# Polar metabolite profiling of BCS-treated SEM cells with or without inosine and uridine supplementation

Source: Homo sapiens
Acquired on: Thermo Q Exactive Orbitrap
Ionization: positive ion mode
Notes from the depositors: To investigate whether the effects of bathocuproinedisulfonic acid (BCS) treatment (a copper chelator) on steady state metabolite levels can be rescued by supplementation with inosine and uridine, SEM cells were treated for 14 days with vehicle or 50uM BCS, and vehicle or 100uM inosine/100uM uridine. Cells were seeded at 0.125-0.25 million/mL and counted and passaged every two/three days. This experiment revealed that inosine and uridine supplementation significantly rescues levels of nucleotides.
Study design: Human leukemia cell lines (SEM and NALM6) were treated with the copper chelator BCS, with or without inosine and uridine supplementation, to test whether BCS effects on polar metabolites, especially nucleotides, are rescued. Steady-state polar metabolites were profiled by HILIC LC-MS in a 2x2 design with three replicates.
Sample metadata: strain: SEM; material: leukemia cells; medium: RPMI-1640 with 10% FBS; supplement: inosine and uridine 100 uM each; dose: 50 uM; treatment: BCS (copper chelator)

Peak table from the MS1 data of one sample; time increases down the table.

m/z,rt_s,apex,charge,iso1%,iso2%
305.268,706,3.9e4,-,-,-
249.024,707,5.8e5,1,10,-
271.006,707,3.4e5,-,-,-
286.980,707,1.9e5,-,-,-
369.249,707,1.0e5,-,-,-
464.081,707,9.3e4,-,-,-
706.654,707,7.4e4,-,-,-
488.124,707,6.3e4,-,-,-
350.326,707,5.5e4,-,-,-
185.129,707,5.3e4,-,-,-
337.087,707,5.2e4,-,-,-
315.033,707,4.2e4,-,-,-
423.076,707,4.2e4,-,-,-
365.069,707,4.0e4,-,-,-
617.947,708,3.1e5,-,-,-
405.044,708,2.3e5,-,-,-
399.092,708,2.3e5,-,-,-
302.243,708,1.2e5,-,-,-
292.988,708,9.2e4,-,-,-
359.059,708,4.3e4,-,-,-
752.513,708,4.1e4,-,-,-
505.960,709,5.2e5,-,-,-
382.078,709,2.3e5,-,-,-
705.938,709,1.8e5,-,-,-
560.126,709,5.7e4,-,-,-
212.106,709,4.6e4,-,-,-
240.142,709,4.5e4,-,-,-
139.018,709,4.3e4,-,-,-
546.988,710,1.2e5,-,-,-
427.026,710,8.7e4,-,-,-
409.059,710,6.6e4,-,-,-
233.027,710,6.4e4,-,-,-
824.096,710,6.3e4,-,-,-
404.048,710,6.2e4,-,-,-
381.082,710,5.4e4,-,-,-
455.021,710,5.1e4,-,-,-
254.084,710,4.6e4,-,-,-
618.573,710,4.1e4,-,-,-
365.051,710,3.9e4,-,-,-
507.962,712,8.7e4,-,-,-
527.941,712,6.8e4,-,-,-
184.065,712,6.4e4,-,-,-
522.987,712,5.7e4,-,-,-
163.148,712,3.9e4,-,-,-
706.081,713,2.1e5,-,-,-
823.595,713,1.4e5,-,-,-
112.051,713,7.2e4,-,-,-
181.991,713,6.2e4,-,-,-
375.053,713,5.1e4,-,-,-
251.046,713,4.6e4,-,-,-
387.033,713,4.0e4,-,-,-
823.929,714,9.8e4,-,-,-
286.248,714,9.0e4,-,-,-
370.097,714,5.1e4,-,-,-
163.050,714,4.1e4,-,-,-
810.598,714,4.0e4,-,-,-
274.274,714,3.9e4,-,-,-
206.055,715,1.5e5,-,-,-
304.023,715,1.0e5,-,-,-
215.081,715,9.9e4,-,-,-
218.987,715,7.7e4,-,-,-
365.105,715,4.7e4,-,-,-
417.065,715,4.6e4,-,-,-
328.109,715,4.1e4,-,-,-
614.482,715,4.0e4,-,-,-
706.511,716,1.2e5,-,-,-
423.017,716,1.1e5,-,-,-
988.113,716,5.0e4,-,-,-
443.304,716,4.9e4,-,-,-
320.001,716,4.4e4,-,-,-
828.590,716,4.4e4,-,-,-
542.117,716,3.8e4,-,-,-
407.042,718,8.4e5,1,14,-
706.225,718,2.1e5,-,-,-
706.368,718,2.0e5,-,-,-
429.288,718,5.0e4,-,-,-
191.164,718,4.1e4,-,-,-
88.022,718,4.0e4,-,-,-
176.139,719,2.9e5,-,-,-
345.050,719,9.5e4,-,-,-
705.795,719,8.3e4,-,-,-
429.025,719,6.2e4,-,-,-
438.220,719,5.3e4,-,-,-
448.232,719,5.2e4,-,-,-
240.152,719,3.9e4,-,-,-
383.217,719,3.8e4,-,-,-
424.101,720,5.9e5,1,17,-
480.098,720,2.3e5,1,19,-
823.428,720,9.9e4,3,103,-
259.939,720,6.1e4,-,-,-
243.965,721,4.5e5,1,8,-
284.991,721,1.3e5,-,-,-
617.697,721,1.0e5,-,-,-
463.071,721,8.0e4,-,-,-
396.394,721,7.8e4,-,-,-
184.067,721,5.4e4,-,-,-
228.123,721,4.3e4,-,-,-
239.066,721,3.9e4,-,-,-
189.160,722,2.5e5,-,-,-
485.053,722,1.1e5,-,-,-
367.050,722,1.1e5,-,-,-
343.027,722,8.7e4,-,-,-
246.001,722,4.1e4,-,-,-
158.118,722,4.0e4,-,-,-
321.045,723,1.4e5,-,-,-
464.941,723,9.3e4,-,-,-
435.076,723,8.0e4,-,-,-
106.050,723,5.4e4,-,-,-
584.138,723,4.8e4,-,-,-
353.324,723,4.2e4,-,-,-
334.076,725,5.8e4,-,-,-
418.961,725,5.6e4,-,-,-
269.211,725,4.4e4,-,-,-
214.032,726,7.2e4,-,-,-
385.061,726,6.0e4,-,-,-
327.032,726,5.6e4,-,-,-
227.128,726,4.2e4,-,-,-
250.051,727,4.4e4,-,-,-
475.069,728,1.0e5,-,-,-
142.948,728,4.2e4,-,-,-
503.064,729,1.1e5,-,-,-
453.087,729,7.5e4,-,-,-
498.109,729,7.4e4,-,-,-
286.055,729,6.1e4,-,-,-
322.295,729,5.0e4,-,-,-
387.076,729,4.9e4,-,-,-
411.056,731,5.3e4,-,-,-
280.100,731,4.7e4,-,-,-
106.086,731,4.0e4,-,-,-
463.121,732,5.9e4,-,-,-
254.211,732,4.2e4,-,-,-
182.081,732,3.9e4,-,-,-
446.094,733,4.1e5,1,14,-
473.032,733,1.1e5,-,-,-
618.198,734,2.1e5,-,-,-
409.058,734,1.1e5,-,-,-
445.098,734,9.8e4,-,-,-
243.158,734,4.2e4,-,-,-
536.006,734,4.1e4,-,-,-
156.991,735,4.9e4,-,-,-
358.367,735,4.2e4,-,-,-
136.076,735,3.8e4,-,-,-
183.102,737,5.3e4,-,-,-
70.065,737,5.0e4,-,-,-
456.098,737,4.2e4,-,-,-
339.055,738,2.5e5,-,-,-
451.050,738,1.1e5,-,-,-
377.011,738,7.1e4,-,-,-
386.092,738,5.6e4,-,-,-
100.039,738,4.7e4,-,-,-
139.075,738,4.5e4,-,-,-
116.071,740,7.8e5,1,5,-
988.822,740,7.6e4,-,-,-
618.448,741,6.1e4,-,-,-
438.220,741,4.4e4,-,-,-
237.169,741,4.0e4,-,-,-
115.087,743,2.0e5,-,-,-
988.706,743,1.1e5,-,-,-
405.009,743,7.0e4,-,-,-
174.113,743,4.4e4,-,-,-
193.144,743,3.9e4,-,-,-
988.764,744,1.4e5,-,-,-
598.068,744,5.5e4,-,-,-
101.060,744,5.4e4,-,-,-
603.023,744,4.1e4,-,-,-
401.011,745,5.7e4,-,-,-
345.044,745,5.3e4,-,-,-
363.055,746,2.0e5,-,-,-
385.037,746,1.6e5,-,-,-
368.082,746,1.4e5,-,-,-
220.133,746,3.9e4,-,-,-
406.097,746,3.8e4,-,-,-
377.118,747,1.4e5,-,-,-
988.646,747,1.0e5,-,-,-
380.082,747,8.1e4,-,-,-
367.093,747,4.9e4,-,-,-
144.138,747,4.5e4,-,-,-
373.037,749,1.1e5,-,-,-
399.100,749,8.7e4,-,-,-
534.130,749,4.8e4,-,-,-
562.993,750,5.5e4,-,-,-
139.018,750,5.4e4,-,-,-
481.082,750,4.2e4,-,-,-
396.198,750,3.9e4,-,-,-
933.778,751,1.1e5,-,-,-
351.055,751,1.0e5,-,-,-
989.059,751,6.5e4,-,-,-
118.091,751,3.9e4,-,-,-
347.071,752,4.0e5,1,9,-
586.993,752,1.7e5,1,25,-
988.468,752,9.9e4,-,-,-
563.977,752,9.3e4,-,-,-
988.528,752,8.5e4,-,-,-
152.056,752,8.5e4,-,-,-
286.055,752,5.6e4,-,-,-
458.307,752,5.2e4,-,-,-
181.159,752,4.0e4,-,-,-
523.998,753,8.3e5,-,-,-
369.053,753,7.1e4,-,-,-
545.983,753,6.7e4,-,-,-
